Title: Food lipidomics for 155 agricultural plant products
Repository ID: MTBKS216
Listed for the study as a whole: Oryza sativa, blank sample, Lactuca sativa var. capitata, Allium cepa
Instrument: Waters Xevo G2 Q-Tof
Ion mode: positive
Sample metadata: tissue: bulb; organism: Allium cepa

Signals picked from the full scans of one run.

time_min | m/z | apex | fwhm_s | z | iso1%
6.48 | 1203.801 | 4.6e2 | 2 | - | -
6.48 | 392.282 | 4.2e2 | 2 | - | -
6.48 | 153.127 | 2.6e2 | 4 | - | -
6.48 | 759.577 | 2.9e2 | 3 | - | -
6.48 | 834.227 | 2.8e2 | 1 | - | -
6.48 | 1200.919 | 2.3e2 | 2 | - | -
6.48 | 167.032 | 5.4e2 | 2 | - | -
6.48 | 846.639 | 2.4e2 | 2 | - | -
6.49 | 760.580 | 8.8e2 | 4 | - | -
6.49 | 171.152 | 3.6e2 | 3 | - | -
6.49 | 427.385 | 3.0e2 | 1 | - | -
6.49 | 874.636 | 6.1e2 | 4 | - | -
6.49 | 872.718 | 5.5e2 | 4 | - | -
6.49 | 845.599 | 5.0e2 | 2 | - | -
6.49 | 878.656 | 3.0e2 | 3 | - | -
6.49 | 241.202 | 2.6e2 | 2 | - | -
6.49 | 712.516 | 2.5e2 | 1 | - | -
6.50 | 1076.810 | 5.8e2 | 2 | - | -
6.50 | 858.681 | 5.6e2 | 2 | - | -
6.50 | 634.569 | 4.7e2 | 1 | - | -
6.50 | 183.103 | 4.3e2 | 1 | - | -
6.50 | 1077.833 | 4.1e2 | 4 | 1 | 59
6.50 | 710.488 | 2.6e2 | 2 | - | -
6.50 | 207.160 | 2.4e2 | 4 | - | -
6.50 | 167.039 | 2.4e2 | 2 | - | -
6.50 | 773.270 | 7.3e2 | 2 | - | -
6.50 | 651.321 | 5.2e2 | 3 | 1 | 33
6.50 | 1082.779 | 4.0e2 | 5 | - | -
6.50 | 1077.869 | 3.8e2 | 1 | - | -
6.51 | 573.496 | 5.6e2 | 2 | - | -
6.51 | 1034.800 | 5.2e2 | 2 | - | -
6.51 | 859.669 | 3.2e2 | 2 | - | -
6.51 | 1200.907 | 2.8e2 | 1 | - | -
6.51 | 1051.839 | 2.5e2 | 1 | - | -
6.51 | 1060.825 | 6.5e2 | 7 | - | -
6.51 | 772.275 | 5.9e2 | 5 | - | -
6.51 | 652.653 | 4.0e2 | 2 | - | -
6.51 | 873.619 | 3.5e2 | 2 | - | -
6.51 | 1061.841 | 5.6e2 | 3 | - | -
6.51 | 1198.889 | 4.2e2 | 2 | 1 | 42
